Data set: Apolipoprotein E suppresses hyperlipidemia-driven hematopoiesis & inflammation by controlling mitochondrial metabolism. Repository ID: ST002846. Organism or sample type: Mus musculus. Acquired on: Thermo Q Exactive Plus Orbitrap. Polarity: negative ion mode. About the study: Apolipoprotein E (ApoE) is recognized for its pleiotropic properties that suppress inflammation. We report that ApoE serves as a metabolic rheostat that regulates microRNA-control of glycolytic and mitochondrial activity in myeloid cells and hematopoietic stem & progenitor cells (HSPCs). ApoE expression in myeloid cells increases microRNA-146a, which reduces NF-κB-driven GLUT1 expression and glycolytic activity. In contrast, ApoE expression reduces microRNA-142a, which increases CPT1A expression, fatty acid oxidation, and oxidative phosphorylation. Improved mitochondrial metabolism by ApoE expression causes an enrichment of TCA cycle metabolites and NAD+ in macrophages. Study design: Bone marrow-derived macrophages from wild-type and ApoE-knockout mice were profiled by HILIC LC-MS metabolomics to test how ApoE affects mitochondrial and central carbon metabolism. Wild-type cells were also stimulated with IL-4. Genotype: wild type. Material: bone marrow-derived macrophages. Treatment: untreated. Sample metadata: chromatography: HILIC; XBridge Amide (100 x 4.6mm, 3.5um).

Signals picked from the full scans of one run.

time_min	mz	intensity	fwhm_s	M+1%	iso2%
13.52	210.992	7.1e4	9	-	-
13.55	112.052	6.9e5	112	-	-
13.55	235.046	6.2e4	17	-	-
13.58	302.065	5.0e5	14	13	-
13.58	132.954	2.6e5	51	-	-
13.58	213.002	1.9e5	14	-	-
13.58	295.005	8.2e4	10	-	-
13.58	306.961	7.3e4	15	-	-
13.58	140.999	7.2e4	29	-	-
13.58	231.049	6.2e4	7	-	-
13.58	310.979	6.1e4	10	-	-
13.58	235.974	5.1e4	19	-	-
13.58	336.063	4.8e4	9	-	-
13.61	274.141	5.5e5	14	14	-
13.61	111.009	2.0e5	15	-	-
13.61	273.011	1.3e5	14	-	-
13.61	273.023	8.4e4	14	-	-
13.61	184.002	6.9e4	10	-	-
13.61	173.009	5.4e4	12	-	-
13.64	247.058	3.6e5	12	-	-
13.64	296.123	9.4e4	14	-	-
13.64	269.040	8.2e4	10	-	-
13.64	229.047	6.1e4	9	-	-
13.64	117.002	4.1e4	65	-	-
13.66	140.842	2.5e5	7	-	-
13.66	141.064	1.2e5	22	-	-
13.66	307.152	6.6e4	26	-	-
13.69	141.012	3.6e5	38	-	-
13.69	92.928	2.5e5	84	-	-
13.69	94.925	1.6e5	80	-	-
13.69	119.031	7.9e4	273	-	-
13.72	76.970	5.5e4	73	-	-
13.72	140.987	4.3e4	63	-	-
13.75	530.173	5.0e4	9	-	-
13.75	185.082	4.1e4	300	-	-
13.78	135.020	1.4e5	38	-	-
13.78	259.023	1.1e5	12	-	-
13.78	402.996	9.8e4	22	-	-
13.78	154.997	7.8e4	7	-	-
13.81	218.036	1.5e5	19	-	-
13.81	146.966	4.2e4	99	-	-
13.81	323.079	4.0e4	19	-	-
13.84	168.043	1.2e6	19	4	-
13.84	324.084	1.2e5	22	-	-
13.84	155.203	7.3e4	48	-	-
13.84	89.112	6.2e4	29	-	-
13.84	154.800	5.8e4	29	-	-
13.84	866.363	5.5e4	10	-	-
13.84	118.899	5.2e4	29	-	-
13.84	220.033	5.1e4	21	-	-
13.84	88.937	4.9e4	50	-	-
13.86	610.117	5.3e4	9	-	-
13.89	196.976	3.0e5	9	-	-
13.89	304.553	8.7e4	12	36	-
13.89	119.170	6.9e4	29	-	-
13.89	122.985	4.4e4	19	-	-
13.92	132.955	2.5e5	26	-	-
13.92	125.900	1.5e5	24	-	-
13.92	140.845	1.3e5	27	-	-
13.92	141.078	1.1e5	19	-	-
13.92	340.058	4.4e4	17	-	-
13.95	116.929	7.0e5	31	-	-
13.95	141.012	3.4e5	68	-	-
13.95	141.062	1.3e5	15	-	-
13.95	154.995	9.9e4	80	-	-
13.95	122.025	8.5e4	7	-	-
13.95	640.143	4.6e4	9	-	-
13.98	604.072	5.8e4	7	-	-
14.01	141.012	2.4e5	70	-	-
14.04	154.997	8.6e4	12	-	-
14.04	114.921	5.2e4	43	-	-
14.04	121.944	4.7e4	68	-	-
14.07	158.912	1.2e5	106	-	-
14.07	140.955	1.0e5	16	-	-
14.07	122.025	7.5e4	10	-	-
14.09	125.900	1.3e5	12	-	-
14.09	140.956	9.8e4	34	-	-
14.09	141.036	7.3e4	21	-	-
14.15	140.972	1.1e5	10	-	-
14.15	597.174	5.8e4	12	-	-
14.18	140.844	1.3e5	34	-	-
14.18	174.989	5.6e4	9	-	-
14.18	298.083	4.5e4	15	-	-
14.21	370.870	5.8e4	61	-	-
14.21	242.034	4.3e4	67	-	-
14.24	125.900	1.0e5	14	-	-
14.24	141.063	1.0e5	73	-	-
14.27	261.062	2.7e5	9	-	-
14.27	447.063	2.4e5	10	-	-
14.27	247.046	5.4e4	17	-	-
14.29	116.929	6.6e5	21	-	-
14.29	579.029	9.9e4	7	-	-
14.29	463.037	8.4e4	10	-	-
14.29	469.045	6.7e4	10	-	-
14.29	485.019	5.4e4	7	-	-
14.29	348.877	4.0e4	54	-	-
14.32	141.061	9.0e4	34	-	-
14.32	395.550	8.7e4	15	-	-
14.32	122.025	7.7e4	21	-	-
14.32	289.010	7.6e4	10	-	-
14.41	141.193	8.7e4	19	-	-
14.47	304.188	4.0e4	17	-	-
14.49	295.010	5.8e4	9	-	-
14.49	187.120	5.6e4	12	-	-
14.52	125.900	1.1e5	15	-	-
14.52	173.096	5.5e4	10	-	-
14.52	119.000	4.1e4	41	-	-
14.55	122.025	7.0e4	8	-	-
14.55	211.079	5.6e4	20	-	-
14.58	173.112	7.1e4	19	-	-
14.61	426.023	4.1e5	15	12	-
14.61	78.959	3.9e5	22	-	-
14.61	252.491	3.6e5	14	-	-
14.61	527.971	3.6e5	17	8	-
14.61	255.108	3.3e5	24	11	-
14.61	209.081	1.8e5	20	-	-
14.61	202.026	1.4e5	30	-	-
14.61	283.029	7.5e4	112	-	-
14.61	347.217	4.1e4	14	-	-
14.61	222.968	4.0e4	29	-	-
14.63	263.476	3.3e5	15	17	-
14.63	293.486	3.1e5	15	28	-
14.63	587.981	1.4e5	15	43	-
14.63	271.082	1.4e5	20	-	-
14.63	543.945	1.3e5	19	-	-
14.63	174.102	1.3e5	20	-	-
14.63	311.470	1.2e5	17	-	-
14.63	233.031	9.4e4	10	-	-
14.63	173.097	7.3e4	17	-	-
14.63	301.475	7.3e4	12	-	-
14.63	350.459	7.1e4	12	-	-
14.63	156.078	6.9e4	17	-	-
14.63	258.183	6.8e4	17	-	-
14.63	294.485	5.6e4	10	-	-
14.63	337.111	4.8e4	20	-	-
14.63	236.993	4.7e4	29	-	-
14.63	680.106	4.6e4	12	-	-
14.63	173.342	4.6e4	19	-	-
14.63	565.928	4.4e4	15	-	-
14.66	125.900	1.1e5	8	-	-
14.66	231.063	6.2e4	25	-	-
14.66	173.111	5.4e4	20	-	-
14.66	549.953	4.7e4	14	-	-
14.66	556.148	4.5e4	8	-	-
14.69	154.996	1.0e5	61	-	-
14.69	140.973	7.8e4	39	-	-
14.69	329.959	4.4e4	60	-	-
14.72	742.073	1.1e5	12	33	-
14.75	140.998	7.3e4	46	-	-
14.78	114.921	4.5e4	13	-	-
14.80	141.191	1.7e5	19	-	-
14.80	330.957	1.2e5	111	-	-
14.80	318.512	9.6e4	8	-	-
14.80	119.170	5.8e4	30	-	-
14.80	88.937	5.3e4	49	-	-
14.80	89.028	4.9e4	8	-	-
14.80	205.054	4.1e4	10	-	-
14.83	328.960	2.3e5	107	-	-
14.83	144.916	9.7e4	13	-	-
14.83	145.280	7.4e4	20	-	-
14.83	154.801	6.7e4	46	-	-
14.83	118.899	6.3e4	29	-	-
14.83	345.558	4.3e4	10	-	-
14.86	227.102	6.6e5	17	9	-
14.86	243.076	2.3e5	19	-	-
14.86	141.012	1.7e5	51	-	-
14.86	319.064	1.2e5	17	-	-
14.86	309.104	6.2e4	24	-	-
14.86	145.091	4.7e4	17	-	-
14.86	145.145	4.3e4	19	-	-
14.89	241.086	4.5e5	19	-	-
14.89	203.057	1.2e5	17	-	-
14.89	283.133	7.0e4	17	-	-
14.89	143.992	4.0e4	30	-	-
14.92	125.900	1.2e5	27	-	-
14.92	159.114	1.2e5	24	-	-
14.92	146.096	1.1e5	15	-	-
14.92	145.106	6.2e4	12	-	-
14.92	554.126	4.8e4	7	-	-
14.92	145.163	4.5e4	17	-	-
14.94	145.094	1.0e5	15	-	-
14.94	154.997	9.0e4	32	-	-
14.94	119.032	6.9e4	87	-	-
14.94	303.234	4.6e4	32	-	-
14.97	267.015	7.2e5	8	9	-
14.97	655.113	1.2e5	10	-	-
14.97	122.025	8.9e4	24	-	-
15.00	134.895	8.5e5	14	-	-
15.00	633.131	5.8e5	10	28	-
15.00	306.067	4.7e5	7	27	-
15.00	649.104	2.8e5	10	28	18
15.00	190.018	2.0e5	10	-	-
15.00	111.009	1.8e5	7	-	-
15.00	175.025	1.7e5	10	-	-
15.00	163.025	1.7e5	12	-	-
15.00	67.908	1.6e5	7	-	-
15.00	316.061	1.6e5	8	-	-
15.00	205.036	1.4e5	8	-	-
15.00	88.988	1.2e5	12	-	-
15.00	671.086	1.2e5	8	-	-
